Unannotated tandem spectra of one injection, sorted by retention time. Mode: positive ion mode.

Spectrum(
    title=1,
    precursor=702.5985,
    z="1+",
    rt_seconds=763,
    MZ=[615.5323, 628.5629, 702.5930, 226.9519, 158.9637, 90.9767, 137.0687, 684.6508, 658.6109, 91.9030],
    relInt=[10000, 4922, 2380, 1030, 622, 556, 407, 318, 285, 232]
)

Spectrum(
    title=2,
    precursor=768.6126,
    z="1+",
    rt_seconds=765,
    MZ=[681.5435, 768.6154, 694.5736, 236.1494, 252.1441, 406.3661, 91.9066, 144.1018, 504.3983, 118.0860],
    relInt=[10000, 5049, 3101, 1065, 652, 273, 263, 229, 225, 219]
)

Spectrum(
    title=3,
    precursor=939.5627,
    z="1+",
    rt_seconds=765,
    MZ=[573.2477, 939.5620, 629.2374, 661.2634, 557.2521, 501.2260, 515.2440, 497.2317, 579.2612, 601.2393],
    relInt=[10000, 8086, 6816, 4666, 3936, 3774, 1765, 1217, 1065, 1013]
)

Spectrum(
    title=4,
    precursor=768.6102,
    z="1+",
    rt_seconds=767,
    MZ=[681.5432, 768.6165, 694.5766, 252.1434, 236.1490, 504.3898, 91.9049, 237.1522, 144.1019, 406.3622],
    relInt=[10000, 5532, 3787, 712, 704, 399, 313, 312, 282, 264]
)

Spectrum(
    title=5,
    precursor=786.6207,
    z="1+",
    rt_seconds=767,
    MZ=[699.5535, 786.6203, 184.0734, 712.5828, 417.2967, 113.0596, 395.3109, 664.2885, 85.0285, 514.5863],
    relInt=[10000, 5693, 1843, 1678, 1285, 697, 341, 282, 274, 267]
)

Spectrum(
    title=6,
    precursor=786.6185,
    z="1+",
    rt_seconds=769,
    MZ=[699.5534, 786.6193, 712.5857, 184.0736, 417.2967, 113.0599, 728.6144, 85.0289, 91.9025, 142.1228],
    relInt=[10000, 5811, 1417, 1266, 1068, 409, 372, 298, 293, 285]
)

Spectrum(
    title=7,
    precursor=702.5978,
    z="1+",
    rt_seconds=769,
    MZ=[615.5330, 628.5638, 702.5969, 226.9515, 158.9643, 684.6551, 90.9769, 137.0687, 441.0276, 599.5452],
    relInt=[10000, 4719, 2734, 1179, 453, 310, 299, 234, 229, 201]
)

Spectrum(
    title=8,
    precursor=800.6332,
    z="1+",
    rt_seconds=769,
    MZ=[713.5694, 800.6348, 726.5991, 113.0598, 417.2967, 184.0726, 431.3135, 159.9382, 95.0858, 495.2330],
    relInt=[10000, 6284, 1875, 860, 646, 481, 465, 407, 389, 365]
)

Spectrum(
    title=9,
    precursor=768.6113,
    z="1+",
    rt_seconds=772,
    MZ=[681.5431, 768.6160, 694.5744, 236.1493, 252.1442, 118.0857, 406.3634, 710.5888, 516.3890, 237.1532],
    relInt=[10000, 5391, 3245, 861, 770, 322, 322, 312, 237, 221]
)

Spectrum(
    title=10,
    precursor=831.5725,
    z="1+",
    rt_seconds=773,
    MZ=[552.2731, 831.5716, 553.2794, 479.2451, 523.2341, 480.2474, 524.2396, 437.2325, 510.2614, 537.2461],
    relInt=[10000, 5088, 4897, 2448, 1696, 1364, 795, 701, 607, 377]
)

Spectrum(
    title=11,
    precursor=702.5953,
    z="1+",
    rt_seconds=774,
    MZ=[615.5331, 628.5645, 702.5949, 226.9521, 158.9641, 684.6548, 90.9769, 500.3765],
    relInt=[10000, 3813, 2493, 939, 505, 428, 251, 202]
)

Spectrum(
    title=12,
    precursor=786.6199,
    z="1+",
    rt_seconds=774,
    MZ=[699.5532, 786.6202, 712.5849, 184.0736, 417.2982, 113.0598, 91.9036, 97.1011, 494.0795, 234.0972],
    relInt=[10000, 6646, 2075, 2051, 1240, 661, 389, 284, 270, 263]
)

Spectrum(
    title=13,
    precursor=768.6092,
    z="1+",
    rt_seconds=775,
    MZ=[681.5430, 768.6151, 694.5753, 236.1493, 252.1452, 502.4035, 237.1516, 523.4659, 406.3647, 504.4018],
    relInt=[10000, 5527, 3308, 1066, 820, 303, 289, 250, 248, 235]
)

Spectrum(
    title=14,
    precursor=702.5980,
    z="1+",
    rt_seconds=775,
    MZ=[615.5327, 628.5651, 702.5933, 226.9514, 158.9645, 137.0687, 90.9768, 362.9264, 684.6584],
    relInt=[10000, 4666, 3044, 928, 541, 345, 319, 315, 231]
)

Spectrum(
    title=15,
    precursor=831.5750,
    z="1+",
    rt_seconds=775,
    MZ=[552.2733, 553.2797, 831.5736, 479.2441, 523.2343, 480.2486, 437.2336, 510.2628, 524.2356, 481.2224],
    relInt=[10000, 4414, 4399, 2102, 1454, 947, 605, 582, 492, 291]
)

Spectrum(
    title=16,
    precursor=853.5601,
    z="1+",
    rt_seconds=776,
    MZ=[575.2637, 574.2582, 853.5649, 557.2509, 501.2241, 515.2425, 531.2763, 91.9057, 795.6608, 376.9608],
    relInt=[10000, 1342, 1064, 994, 524, 419, 299, 271, 267, 217]
)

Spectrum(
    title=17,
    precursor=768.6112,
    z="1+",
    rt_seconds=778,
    MZ=[681.5428, 768.6172, 694.5756, 252.1440, 236.1490, 502.4016, 136.0615, 118.0861, 724.6135, 144.1023],
    relInt=[10000, 5728, 3694, 720, 720, 420, 236, 222, 221, 219]
)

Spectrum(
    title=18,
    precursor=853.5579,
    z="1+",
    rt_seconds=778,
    MZ=[575.2632, 853.5562, 574.2576, 557.2523, 501.2265, 531.2724, 515.2407],
    relInt=[10000, 1656, 1469, 798, 638, 472, 240]
)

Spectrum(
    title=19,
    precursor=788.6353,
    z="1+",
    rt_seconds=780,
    MZ=[701.5682, 788.6356, 714.6053, 419.3123, 91.9041, 417.2996, 113.0595, 700.5586, 236.1494, 184.0728],
    relInt=[10000, 7427, 2710, 767, 702, 572, 541, 449, 445, 431]
)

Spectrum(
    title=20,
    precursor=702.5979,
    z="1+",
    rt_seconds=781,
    MZ=[615.5329, 628.5648, 702.5932, 226.9511, 158.9639, 90.9769, 137.0686, 681.4552],
    relInt=[10000, 4905, 2517, 823, 478, 371, 350, 208]
)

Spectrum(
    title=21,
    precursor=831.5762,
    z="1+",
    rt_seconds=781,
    MZ=[552.2733, 831.5745, 553.2797, 479.2444, 523.2335, 480.2483, 510.2624, 437.2344, 524.2354, 481.2220],
    relInt=[10000, 4126, 4082, 2206, 1526, 971, 583, 573, 554, 338]
)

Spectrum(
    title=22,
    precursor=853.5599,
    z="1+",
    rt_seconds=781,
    MZ=[575.2632, 853.5586, 574.2563, 557.2560, 501.2256, 531.2737, 515.2440, 235.0974],
    relInt=[10000, 1615, 1320, 793, 677, 616, 293, 221]
)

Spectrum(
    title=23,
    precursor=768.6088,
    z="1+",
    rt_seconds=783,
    MZ=[681.5431, 768.6174, 694.5736, 236.1499, 252.1437, 406.3636, 109.1006, 379.3189, 91.9038, 118.0860],
    relInt=[10000, 5962, 3677, 1285, 710, 317, 254, 253, 237, 229]
)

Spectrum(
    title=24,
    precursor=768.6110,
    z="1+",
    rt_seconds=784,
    MZ=[681.5430, 768.6182, 694.5751, 236.1485, 252.1441, 95.0856, 118.0860, 91.9062, 509.4578, 237.1523],
    relInt=[10000, 5835, 3713, 939, 555, 297, 285, 277, 250, 247]
)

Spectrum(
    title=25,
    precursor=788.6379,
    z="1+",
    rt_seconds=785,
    MZ=[701.5688, 788.6344, 714.5994, 113.0598, 236.1496, 85.0286, 419.3147, 91.9069, 91.9018, 417.3002],
    relInt=[10000, 7437, 2014, 826, 817, 665, 662, 518, 446, 425]
)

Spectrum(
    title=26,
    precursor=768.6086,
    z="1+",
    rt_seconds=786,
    MZ=[681.5435, 768.6195, 694.5751, 252.1442, 236.1500, 509.4561, 237.1524, 91.9043, 136.0616, 95.0854],
    relInt=[10000, 5591, 3188, 971, 842, 358, 358, 295, 264, 248]
)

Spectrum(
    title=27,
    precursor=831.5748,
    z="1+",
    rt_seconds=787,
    MZ=[552.2730, 831.5718, 553.2795, 479.2437, 523.2349, 480.2485, 524.2372, 437.2353, 510.2621, 537.2495],
    relInt=[10000, 4480, 4043, 1998, 1514, 801, 723, 692, 502, 323]
)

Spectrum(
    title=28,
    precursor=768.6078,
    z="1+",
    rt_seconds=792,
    MZ=[681.5430, 694.5746, 252.1437, 236.1500, 495.4421, 523.4723, 237.1526, 509.4572, 516.3887, 406.3715],
    relInt=[10000, 3569, 1259, 967, 569, 423, 417, 405, 291, 288]
)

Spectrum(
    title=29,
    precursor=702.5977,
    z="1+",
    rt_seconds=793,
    MZ=[615.5326, 628.5649, 702.5939, 226.9516, 158.9638, 90.9767, 137.0679, 684.6667, 362.9248, 607.3137],
    relInt=[10000, 4722, 3589, 1356, 580, 425, 312, 303, 287, 232]
)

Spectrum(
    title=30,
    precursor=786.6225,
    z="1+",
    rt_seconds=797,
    MZ=[699.5529, 786.6204, 184.0735, 712.5873, 417.2975, 113.0600, 85.0287],
    relInt=[10000, 7031, 3389, 1787, 1162, 765, 606]
)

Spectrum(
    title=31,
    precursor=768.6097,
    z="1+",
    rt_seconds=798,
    MZ=[681.5427, 694.5734, 252.1446, 236.1499, 509.4547, 109.1014, 502.4096, 504.3841, 95.0855, 523.4736],
    relInt=[10000, 3896, 1331, 1131, 578, 453, 419, 418, 412, 342]
)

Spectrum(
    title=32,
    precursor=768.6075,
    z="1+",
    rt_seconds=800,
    MZ=[681.5434, 694.5739, 236.1497, 252.1448, 523.4758, 509.4534, 95.0856, 237.1521, 91.9059, 504.3910],
    relInt=[10000, 4141, 1460, 1305, 579, 565, 531, 474, 473, 468]
)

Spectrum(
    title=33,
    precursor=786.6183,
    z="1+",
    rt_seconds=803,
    MZ=[699.5526, 786.6216, 184.0734, 712.5909, 417.2990, 113.0597, 86.0965, 430.3314, 244.8132, 173.8987],
    relInt=[10000, 8052, 4170, 2103, 1345, 767, 555, 507, 492, 479]
)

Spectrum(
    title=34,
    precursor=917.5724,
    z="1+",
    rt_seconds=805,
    MZ=[621.2715, 589.2463, 561.2488, 639.2849, 623.2510, 899.5630, 530.2342, 533.2521, 500.2201, 545.2534],
    relInt=[10000, 3826, 3337, 2397, 1996, 1418, 1042, 970, 933, 886]
)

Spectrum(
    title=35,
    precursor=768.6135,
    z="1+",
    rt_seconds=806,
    MZ=[681.5426, 694.5739, 236.1501, 252.1452, 91.9025, 118.0867, 495.4430, 463.6917, 710.5931, 237.1535],
    relInt=[10000, 2981, 2262, 1525, 746, 596, 558, 469, 433, 429]
)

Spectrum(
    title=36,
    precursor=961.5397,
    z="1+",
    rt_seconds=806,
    MZ=[539.2420, 561.2245, 893.5558, 615.2599, 619.2286, 915.5397, 560.2141, 510.2032],
    relInt=[10000, 1616, 1489, 721, 565, 360, 290, 239]
)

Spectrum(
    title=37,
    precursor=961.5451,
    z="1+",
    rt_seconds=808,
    MZ=[539.2421, 893.5546, 561.2250, 615.2585, 915.5397, 619.2291, 510.2005],
    relInt=[10000, 1829, 1603, 695, 541, 519, 340]
)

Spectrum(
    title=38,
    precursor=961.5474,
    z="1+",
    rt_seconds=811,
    MZ=[539.2422, 561.2248, 893.5561, 615.2585, 915.5362, 619.2338, 510.2019, 560.2150, 538.2350],
    relInt=[10000, 1686, 1658, 690, 521, 502, 292, 240, 240]
)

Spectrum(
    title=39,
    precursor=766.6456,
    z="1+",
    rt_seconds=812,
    MZ=[766.6540, 236.1495, 500.3945, 502.4089, 144.1022, 484.3992, 482.3858, 237.1530, 91.9059, 735.8776],
    relInt=[10000, 6855, 1888, 1866, 1196, 981, 844, 426, 381, 293]
)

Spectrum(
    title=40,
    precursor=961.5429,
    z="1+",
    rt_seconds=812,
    MZ=[539.2422, 893.5549, 561.2242, 615.2584, 619.2268, 915.5451, 510.2027, 538.2342],
    relInt=[10000, 1703, 1587, 645, 510, 460, 271, 255]
)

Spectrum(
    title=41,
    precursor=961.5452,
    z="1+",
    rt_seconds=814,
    MZ=[539.2423, 893.5560, 561.2238, 615.2603, 915.5402, 619.2280, 560.2139, 510.2038, 538.2345],
    relInt=[10000, 1796, 1775, 611, 478, 475, 283, 256, 215]
)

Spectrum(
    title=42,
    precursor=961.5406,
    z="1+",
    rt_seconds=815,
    MZ=[539.2423, 561.2233, 893.5549, 615.2565, 619.2283, 915.5354, 560.2128, 605.2131, 91.9043],
    relInt=[10000, 1592, 1321, 619, 452, 416, 234, 224, 218]
)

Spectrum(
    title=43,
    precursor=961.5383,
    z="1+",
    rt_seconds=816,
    MZ=[539.2424, 893.5535, 561.2241, 615.2584, 619.2283, 510.2024, 915.5363, 605.2116, 560.2145, 91.9048],
    relInt=[10000, 1954, 1838, 676, 480, 306, 300, 260, 252, 235]
)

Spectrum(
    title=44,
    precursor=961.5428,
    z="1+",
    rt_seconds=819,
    MZ=[539.2424, 893.5580, 561.2236, 915.5393, 615.2609, 619.2295, 605.2120, 640.4041, 907.8494, 660.7956],
    relInt=[10000, 1779, 1388, 717, 526, 421, 347, 279, 276, 268]
)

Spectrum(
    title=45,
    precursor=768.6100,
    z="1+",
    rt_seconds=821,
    MZ=[681.5437, 694.5744, 236.1496, 252.1440, 118.0863, 516.3940, 502.4095, 91.9061, 95.0856, 237.1534],
    relInt=[10000, 3115, 1865, 1249, 531, 521, 508, 450, 412, 389]
)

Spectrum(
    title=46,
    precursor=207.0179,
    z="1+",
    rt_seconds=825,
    MZ=[115.9642, 133.9748, 184.0018, 156.9909, 165.9912, 116.9721, 142.9751],
    relInt=[10000, 3638, 1605, 922, 795, 635, 201]
)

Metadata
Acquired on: Q Exactive
Study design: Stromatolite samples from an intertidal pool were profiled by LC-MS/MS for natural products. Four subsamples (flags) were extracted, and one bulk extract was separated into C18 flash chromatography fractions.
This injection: run type: blank
Data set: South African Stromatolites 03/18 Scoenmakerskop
